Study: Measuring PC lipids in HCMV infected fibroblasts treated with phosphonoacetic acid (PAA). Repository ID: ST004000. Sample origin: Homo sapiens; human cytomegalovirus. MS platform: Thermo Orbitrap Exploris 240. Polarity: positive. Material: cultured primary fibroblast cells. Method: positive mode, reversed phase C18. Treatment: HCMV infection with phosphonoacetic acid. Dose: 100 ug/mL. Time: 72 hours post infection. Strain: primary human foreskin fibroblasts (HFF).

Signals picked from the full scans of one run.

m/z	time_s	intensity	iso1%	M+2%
300.0723	858	7.7e4	-	-
237.1961	858	7.6e4	-	-
497.3814	858	7.1e4	-	-
574.4460	858	6.5e4	-	-
306.2903	859	8.0e4	-	-
560.4961	859	7.7e4	-	-
355.0695	860	7.2e4	-	-
438.3787	860	6.4e4	-	-
726.5020	861	1.1e5	-	-
556.2550	861	7.5e4	-	-
556.4418	862	8.9e4	-	-
521.4027	862	6.2e4	-	-
1352.8737	863	1.4e5	149	-
447.3466	863	1.0e5	-	-
858.8062	864	3.2e5	59	-
1351.3729	864	1.3e5	87	-
517.4464	864	1.1e5	-	-
906.2592	864	9.4e4	-	-
221.1172	864	9.2e4	-	-
738.5494	864	8.2e4	-	-
1068.9892	864	7.8e4	-	-
862.6471	865	6.8e4	-	-
835.2388	866	9.2e4	-	-
872.6509	866	8.8e4	-	-
691.4047	866	7.1e4	-	-
1365.1462	867	2.3e5	50	-
1323.1002	867	1.2e5	-	-
1077.0505	867	1.1e5	95	-
468.0051	867	8.2e4	-	-
838.8373	868	5.6e5	56	-
1281.0525	868	3.7e5	102	59
992.9573	868	2.4e5	85	-
1388.8801	868	1.3e5	130	-
1035.0053	868	1.1e5	-	-
1063.0341	868	9.9e4	-	-
210.1852	868	7.5e4	-	-
712.4865	868	7.4e4	-	-
782.7748	869	7.4e5	62	21
787.7302	869	5.7e5	52	-
852.8512	869	4.7e5	74	-
884.8218	869	2.1e5	58	-
803.7045	869	1.3e5	58	-
610.6242	869	8.7e4	-	-
512.4154	869	7.1e4	-	-
850.8374	870	7.7e5	65	-
892.8843	870	7.1e5	70	-
1018.9736	870	4.9e5	71	26
864.8532	870	4.6e5	74	-
813.7457	870	4.0e5	72	-
878.8685	870	3.4e5	73	35
658.5099	870	8.5e4	-	-
545.4394	870	7.9e4	-	-
695.7210	870	6.9e4	-	-
236.1726	870	6.5e4	-	-
1103.0679	871	1.9e5	90	-
1089.0495	871	1.8e5	63	-
559.4934	871	1.3e5	-	-
562.4465	871	1.2e5	-	-
530.4202	871	8.7e4	-	-
680.7025	871	8.0e4	-	-
496.4197	871	7.7e4	-	-
687.2014	871	7.5e4	-	-
471.4521	871	6.8e4	-	-
497.3812	871	6.7e4	-	-
821.1912	871	6.7e4	-	-
207.1855	871	6.4e4	-	-
1061.0201	872	1.9e5	79	-
1075.0362	872	1.5e5	73	-
1115.0677	872	1.2e5	98	-
611.1846	872	1.2e5	-	-
1044.9884	873	3.5e5	67	35
1129.0827	873	1.8e5	57	-
1087.0368	873	1.4e5	89	-
1102.0563	873	9.6e4	-	-
467.4934	873	9.5e4	-	-
213.2042	874	8.2e4	-	-
876.8531	874	7.5e4	-	-
499.4359	874	6.9e4	-	-
834.8058	875	1.9e5	73	-
1425.8926	875	1.6e5	123	-
820.5211	876	1.1e5	-	-
498.2435	876	8.7e4	-	-
1071.0055	877	1.7e5	73	-
473.4395	877	8.0e4	-	-
1155.0975	877	7.2e4	-	-
574.4466	877	6.4e4	-	-
211.1935	878	1.1e5	-	-
582.8623	878	8.7e4	-	-
468.3890	878	6.7e4	-	-
266.2225	879	8.6e4	-	-
614.4834	879	7.7e4	-	-
860.8220	881	2.0e5	56	-
453.4779	881	7.6e4	-	-
1263.1865	882	1.4e5	109	-
1464.8992	882	1.3e5	-	-
1462.9009	883	1.4e5	167	-
822.8062	883	8.9e4	-	-
872.6515	883	7.4e4	-	-
821.1904	885	6.8e4	-	-
661.6165	885	6.4e4	-	-
778.5539	887	9.8e4	-	-
241.2218	887	6.2e4	-	-
908.2590	888	7.2e4	-	-
1499.9089	889	2.0e5	59	-
1501.4093	889	1.1e5	-	-
318.2445	889	8.7e4	-	-
1047.0046	891	1.2e5	88	-
236.1725	891	7.1e4	-	-
558.4510	891	6.3e4	-	-
682.4869	891	6.2e4	-	-
471.4518	891	6.2e4	-	-
738.5499	892	6.7e4	-	-
753.5680	893	1.1e5	-	-
700.2525	893	7.8e4	-	-
468.3890	893	7.3e4	-	-
369.3515	893	6.9e5	32	-
836.8219	893	5.4e5	78	-
878.8691	893	3.4e5	64	31
841.7767	893	2.3e5	54	-
920.9156	893	2.2e5	67	-
1073.0207	893	2.1e5	76	-
892.8840	893	1.8e5	63	-
906.8997	893	1.1e5	90	-
468.0050	893	7.9e4	-	-
544.1376	893	6.8e4	-	-
1537.4187	894	1.3e5	166	-
1157.1130	894	1.1e5	-	-
533.4027	894	8.8e4	-	-
286.3015	894	6.9e4	-	-
252.2069	894	6.2e4	-	-
1099.0356	895	1.1e5	62	-
733.4520	895	6.5e4	-	-
230.2114	896	7.8e4	-	-
584.4725	896	6.8e4	-	-
306.2904	896	6.6e4	-	-
680.7026	897	7.3e4	-	-
431.9171	897	6.2e4	-	-
489.3128	898	1.1e5	-	-
760.5840	898	1.0e5	-	-
862.8372	899	1.7e5	74	-
1574.4293	900	1.8e5	87	-
1575.9310	900	1.2e5	-	-
614.4834	900	6.9e4	-	-
712.4863	901	8.9e4	-	-
453.4778	901	6.9e4	-	-
547.4185	901	6.5e4	-	-
512.4155	902	8.8e4	-	-
207.1855	902	7.2e4	-	-
556.2550	902	6.2e4	-	-
761.2204	903	1.4e5	-	-
467.4933	903	8.2e4	-	-
660.6140	904	1.0e5	-	-
1612.4373	906	1.4e5	-	-
545.4390	906	7.6e4	-	-
496.4197	906	6.7e4	-	-
217.1070	906	6.3e4	-	-
700.2525	907	7.7e4	-	-
612.1816	907	6.3e4	-	-
1359.2611	908	8.4e4	-	-
626.2819	908	7.8e4	-	-
592.4572	908	7.1e4	-	-
1331.2506	909	3.5e5	124	60
1374.3001	909	8.4e4	-	-
556.4415	909	7.8e4	-	-
582.8619	909	7.6e4	-	-
1649.9485	910	1.4e5	-	-
1650.4470	910	8.6e4	-	-
574.4462	910	6.2e4	-	-
1648.4498	912	9.7e4	145	-
780.5689	912	7.5e4	-	-
691.4052	912	7.5e4	-	-
220.2060	913	6.9e4	-	-
439.4621	914	1.6e5	-	-
724.5339	914	9.5e4	-	-
467.3825	914	9.3e4	-	-
687.2013	914	8.3e4	-	-
762.2188	914	7.6e4	-	-
948.9464	915	1.1e5	-	-
1685.4592	915	1.1e5	159	90
213.2042	915	6.2e4	-	-
864.8529	916	3.0e5	47	-
907.9035	916	1.2e5	-	-
694.7184	916	1.0e5	-	-
719.4361	916	8.3e4	-	-
908.2597	916	7.2e4	-	-
869.8088	916	6.9e4	-	-
544.1375	916	6.7e4	-	-
230.2115	916	6.5e4	-	-
468.3891	916	6.3e4	-	-
369.3516	917	2.1e5	-	-
834.6146	917	7.7e4	-	-
498.2436	917	7.3e4	-	-
862.6474	917	6.7e4	-	-
318.2444	918	9.0e4	-	-
872.6507	918	9.0e4	-	-
556.4416	918	7.7e4	-	-
738.5494	918	6.6e4	-	-
707.4909	919	8.8e4	-	-
251.1642	919	8.2e4	-	-
540.4468	919	6.6e4	-	-
394.3467	920	8.4e4	-	-
592.4568	920	6.7e4	-	-
485.4674	920	6.7e4	-	-
705.4208	920	1.0e5	-	-
266.2226	920	6.2e4	-	-
562.4464	921	8.1e4	-	-
236.1727	921	7.0e4	-	-
306.2903	921	6.2e4	-	-
431.2378	922	9.0e4	-	-
907.2602	922	8.7e4	-	-
550.4101	922	8.3e4	-	-
438.3788	922	7.1e4	-	-
419.3156	923	1.0e5	-	-
561.4340	923	7.8e4	-	-
562.2812	923	6.9e4	-	-
702.8634	924	1.0e5	-	-
547.4184	925	9.2e4	-	-
614.4832	925	7.9e4	-	-
520.4356	925	7.2e4	-	-
700.2539	925	6.3e4	-	-
835.2392	926	8.8e4	-	-
224.2009	926	7.4e4	-	-
593.5977	928	9.3e4	-	-
651.8664	928	6.5e4	-	-
1796.9854	929	1.2e5	-	-
209.0808	929	6.2e4	-	-
624.8465	931	6.3e4	-	-
1399.3134	932	1.8e5	101	78
558.4515	932	9.4e4	-	-
530.4200	934	8.8e4	-	-
210.1853	934	7.0e4	-	-
432.0361	934	6.8e4	-	-
453.4779	935	8.0e4	-	-
306.2903	936	7.7e4	-	-
864.6266	936	7.4e4	-	-
526.4311	937	1.5e5	-	-
240.2322	937	9.3e4	-	-
862.6469	937	8.7e4	-	-
544.1379	937	6.7e4	-	-
226.1995	938	1.1e5	-	-
447.3467	938	9.6e4	-	-
545.4393	938	8.3e4	-	-
610.6238	938	7.5e4	-	-
561.1590	938	7.2e4	-	-
298.2112	938	7.0e4	-	-
779.5579	939	6.2e4	-	-
612.1819	940	7.6e4	-	-
570.4573	942	1.2e5	-	-
614.4832	942	7.3e4	-	-
295.1902	942	7.1e4	-	-
596.6088	943	8.9e4	-	-
582.8622	943	7.9e4	-	-
482.0205	945	6.8e4	-	-
251.1641	945	6.8e4	-	-
624.8468	946	6.9e4	-	-
872.6504	947	1.1e5	-	-
489.3128	947	8.5e4	-	-
907.2593	947	7.6e4	-	-
236.1725	947	6.8e4	-	-
213.2042	947	6.7e4	-	-
431.2377	947	8.3e4	-	-
658.5102	950	8.0e4	-	-
207.1856	950	6.6e4	-	-
540.4467	950	6.3e4	-	-
906.2592	951	9.4e4	-	-
590.4776	953	1.4e5	32	-
467.4934	953	8.5e4	-	-
558.4517	953	8.5e4	-	-
453.4779	953	7.0e4	-	-
210.1853	953	6.6e4	-	-
685.4355	953	6.3e4	-	-
422.3264	954	9.2e4	-	-
691.4048	955	8.4e4	-	-
447.3468	957	7.7e4	-	-
578.4411	958	8.4e4	-	-
556.4418	958	6.4e4	-	-
575.1749	959	7.8e4	-	-
778.5894	960	9.8e4	-	-
600.4671	960	8.2e4	-	-
610.6243	960	7.0e4	-	-
237.1961	962	7.7e4	-	-
705.4208	962	7.0e4	-	-
907.2598	963	1.0e5	-	-
561.1594	963	8.7e4	-	-
592.4571	963	8.0e4	-	-
530.4202	965	9.6e4	-	-
561.4341	965	7.6e4	-	-
550.4102	965	6.7e4	-	-
707.4913	965	6.6e4	-	-
738.5495	966	8.5e4	-	-
227.2062	966	7.0e4	-	-
485.4675	966	6.4e4	-	-
310.9126	966	6.3e4	-	-
547.4186	968	9.5e4	-	-
497.3823	968	7.6e4	-	-
558.4516	969	7.6e4	-	-
576.2969	969	6.8e4	-	-
426.4497	969	6.7e4	-	-
564.4255	971	7.5e4	-	-
614.4834	972	8.8e4	-	-
702.8632	972	8.3e4	-	-
266.2226	972	8.1e4	-	-
467.4935	973	9.6e4	-	-
300.0722	973	9.2e4	-	-
251.1643	973	7.2e4	-	-
685.4356	974	7.7e4	-	-
872.6514	974	6.6e4	-	-
589.1901	974	6.5e4	-	-
712.4861	974	9.0e4	-	-
533.4029	974	7.1e4	-	-
282.2216	975	1.4e5	-	-
211.1935	976	1.1e5	-	-
230.2115	976	8.0e4	-	-
680.7027	976	7.3e4	-	-
468.3891	977	9.3e4	-	-
237.1961	978	7.8e4	-	-
225.1961	979	6.2e5	-	-
369.3515	979	1.1e5	-	-
438.3786	979	8.8e4	-	-
220.2060	979	6.9e4	-	-
600.4669	980	6.4e4	-	-
556.2547	980	6.3e4	-	-
582.8622	984	9.4e4	-	-
719.4362	984	8.2e4	-	-
596.6085	984	6.3e4	-	-
213.2043	984	6.3e4	-	-
691.4046	985	6.8e4	-	-
207.1855	985	6.7e4	-	-
266.2228	985	6.2e4	-	-
206.1903	986	1.0e5	-	-
908.2578	988	6.2e4	-	-
702.8633	989	7.5e4	-	-
217.1071	989	6.5e4	-	-
547.4182	990	7.9e4	-	-
658.5098	990	6.5e4	-	-
779.5574	991	7.0e4	-	-
685.4352	992	7.4e4	-	-
687.2019	993	8.8e4	-	-
520.4359	993	8.3e4	-	-
600.4671	993	6.2e4	-	-
545.4392	994	8.5e4	-	-
533.4030	994	8.3e4	-	-
872.6510	994	8.2e4	-	-
558.4515	994	7.9e4	-	-
463.4260	994	7.1e4	-	-
512.4152	994	6.5e4	-	-
804.6040	996	6.5e4	-	-
507.4238	997	6.7e4	-	-
530.4205	998	1.1e5	-	-
453.4779	998	8.8e4	-	-
582.8623	998	8.0e4	-	-
547.4548	998	7.6e4	-	-
220.2060	998	7.2e4	-	-
705.4207	999	9.2e4	-	-
443.2194	999	7.2e4	-	-
279.0932	1000	2.4e5	-	-
226.2165	1000	1.8e5	-	-
533.4392	1000	1.2e5	-	-
626.2819	1001	1.0e5	-	-
425.4464	1002	1.0e5	-	-
556.4417	1002	6.4e4	-	-
362.9261	1003	8.4e4	-	-
779.5564	1004	9.3e4	-	-
907.2603	1004	8.6e4	-	-
238.1025	1005	1.1e5	-	-
578.4413	1005	9.1e4	-	-
306.2903	1006	9.5e4	-	-
531.4621	1007	6.4e4	-	-
548.2660	1010	7.8e4	-	-
733.4513	1010	7.1e4	-	-
239.2248	1011	1.8e5	-	-
485.4674	1011	7.0e4	-	-
545.4393	1011	6.4e4	-	-
564.4257	1013	7.0e4	-	-
705.4208	1013	6.6e4	-	-
488.8725	1015	6.4e4	-	-
584.4728	1016	6.8e4	-	-
453.3669	1017	1.4e5	-	-
835.2394	1017	9.1e4	-	-
560.4961	1017	6.9e4	-	-
300.0722	1017	6.5e4	-	-
544.1379	1019	7.0e4	-	-
687.2014	1019	6.9e4	-	-
707.4912	1019	6.7e4	-	-
312.3260	1020	9.7e4	-	-
545.4391	1020	8.3e4	-	-
230.2114	1020	7.2e4	-	-
712.4863	1020	6.4e4	-	-
779.5932	1020	6.3e4	-	-
862.6474	1021	1.0e5	-	-
444.4046	1021	9.8e4	-	-
220.2060	1021	8.0e4	-	-
600.4674	1021	7.2e4	-	-
815.5855	1021	7.2e4	-	-
238.1670	1022	8.6e4	-	-
496.4198	1022	8.6e4	-	-
556.4417	1023	9.1e4	-	-
530.4200	1023	8.8e4	-	-
610.6243	1023	7.7e4	-	-
575.1751	1023	7.5e4	-	-
